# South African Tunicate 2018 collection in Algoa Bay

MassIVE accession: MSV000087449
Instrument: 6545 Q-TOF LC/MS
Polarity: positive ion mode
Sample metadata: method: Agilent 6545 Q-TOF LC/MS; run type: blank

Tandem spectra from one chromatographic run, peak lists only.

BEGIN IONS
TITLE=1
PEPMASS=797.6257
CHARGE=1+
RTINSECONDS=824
83.0848 48
151.1450 22
156.1082 7
195.1004 18
223.2053 11
231.2110 6
493.3838 18
515.3605 22
516.0213 3
516.3699 17
517.3092 20
543.4728 14
603.5378 20
625.5119 92
643.4732 7
781.1389 14
797.6245 100
END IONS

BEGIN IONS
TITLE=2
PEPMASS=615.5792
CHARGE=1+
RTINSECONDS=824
71.0479 60
81.0339 26
115.0584 37
259.1311 100
280.1245 40
324.2696 45
364.3004 14
END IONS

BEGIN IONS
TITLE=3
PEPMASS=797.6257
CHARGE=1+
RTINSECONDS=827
255.1180 16
284.0975 12
493.3920 12
516.3687 8
751.5173 3
797.6241 100
END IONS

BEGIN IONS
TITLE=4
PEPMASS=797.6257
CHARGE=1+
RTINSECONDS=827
71.0870 24
107.0865 57
109.0988 28
177.1653 37
195.0996 78
213.1243 38
277.7262 13
339.2981 55
341.0215 15
493.4006 10
494.3796 11
515.3680 72
516.3684 27
527.4117 19
604.5309 16
608.5787 36
625.5120 41
797.6238 100
END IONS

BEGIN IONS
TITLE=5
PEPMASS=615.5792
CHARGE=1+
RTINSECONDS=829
59.0491 20
97.0629 60
133.0845 41
149.0950 32
287.1111 26
615.5741 100
END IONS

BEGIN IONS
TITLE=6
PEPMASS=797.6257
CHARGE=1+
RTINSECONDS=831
120.0882 5
524.4317 10
625.5058 1
626.5067 7
797.6286 100
END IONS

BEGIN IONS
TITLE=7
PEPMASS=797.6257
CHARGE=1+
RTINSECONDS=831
89.0625 4
109.0990 6
119.0829 7
157.1109 8
187.1491 5
195.0926 4
247.2414 10
253.0143 13
269.0463 1
493.3965 7
494.4102 4
497.3817 5
515.3643 16
519.2877 12
625.5162 5
797.6214 100
END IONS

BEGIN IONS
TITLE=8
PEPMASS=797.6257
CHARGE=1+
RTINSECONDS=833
113.0582 10
123.1158 9
212.1392 7
281.0484 12
304.9735 23
446.3594 11
515.3669 16
664.3306 10
699.5923 21
797.6252 100
END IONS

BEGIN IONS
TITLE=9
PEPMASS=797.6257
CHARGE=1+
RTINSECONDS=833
83.0844 51
95.0837 44
109.1027 72
155.1057 74
195.0996 65
195.1394 37
219.1735 46
249.1846 35
281.0443 39
283.1030 36
367.1848 56
493.3893 32
510.2985 26
515.3787 29
516.3780 29
549.6164 34
663.3361 45
797.6296 100
END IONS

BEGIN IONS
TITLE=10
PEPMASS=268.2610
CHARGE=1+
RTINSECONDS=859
55.0548 48
59.0493 65
71.0854 100
83.0864 45
150.0279 26
163.1095 72
227.2517 39
228.2266 53
240.2278 55
268.2641 31
END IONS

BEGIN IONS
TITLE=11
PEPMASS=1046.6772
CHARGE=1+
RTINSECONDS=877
185.0733 16
283.0161 20
303.2233 13
429.0694 41
620.5098 3
625.6009 11
644.6309 12
651.4246 6
662.6370 13
720.5650 12
756.5717 8
881.0349 6
886.6344 17
900.6240 60
901.6194 43
1046.6863 100
END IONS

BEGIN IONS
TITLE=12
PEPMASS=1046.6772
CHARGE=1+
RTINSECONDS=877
87.0414 22
184.0698 13
283.0180 73
299.9883 18
411.0616 15
429.0747 36
430.0562 13
619.6185 12
640.4392 19
640.5935 54
644.6347 12
897.0349 21
900.5122 18
900.6285 56
901.6318 100
901.8280 19
902.6276 20
902.6902 18
END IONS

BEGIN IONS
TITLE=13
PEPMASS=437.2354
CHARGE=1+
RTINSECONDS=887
89.0594 26
109.8569 14
112.8805 12
154.0832 56
155.0017 100
164.8704 45
191.1063 62
211.8671 90
220.7861 12
255.0334 20
268.0879 55
269.8009 26
275.8115 30
312.7987 29
331.8010 36
437.2291 63
END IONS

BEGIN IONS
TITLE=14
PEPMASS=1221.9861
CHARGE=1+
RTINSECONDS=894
826.1468 7
918.5684 3
1164.8479 7
1221.9797 100
END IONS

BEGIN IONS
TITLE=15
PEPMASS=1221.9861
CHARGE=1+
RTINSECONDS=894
229.9220 50
743.2025 19
915.6435 11
1053.3899 14
1077.6757 34
1221.9952 100
END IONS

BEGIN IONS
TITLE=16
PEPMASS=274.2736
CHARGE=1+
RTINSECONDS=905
90.9770 19
106.0842 24
113.9056 3
121.1014 89
133.0999 44
137.1347 18
157.0993 67
157.8964 42
184.9127 34
190.9053 70
202.8939 10
212.2359 70
228.8184 19
230.1343 34
230.2447 9
274.2760 100
END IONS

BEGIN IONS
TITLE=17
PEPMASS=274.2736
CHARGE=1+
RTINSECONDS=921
57.0688 20
71.0867 10
88.0756 35
106.0836 18
128.1150 32
157.0492 6
167.1039 12
172.8629 17
172.9326 24
179.1228 8
180.2034 11
186.8979 15
200.8896 4
202.8842 13
203.1763 27
206.9146 24
212.2356 13
274.2703 100
END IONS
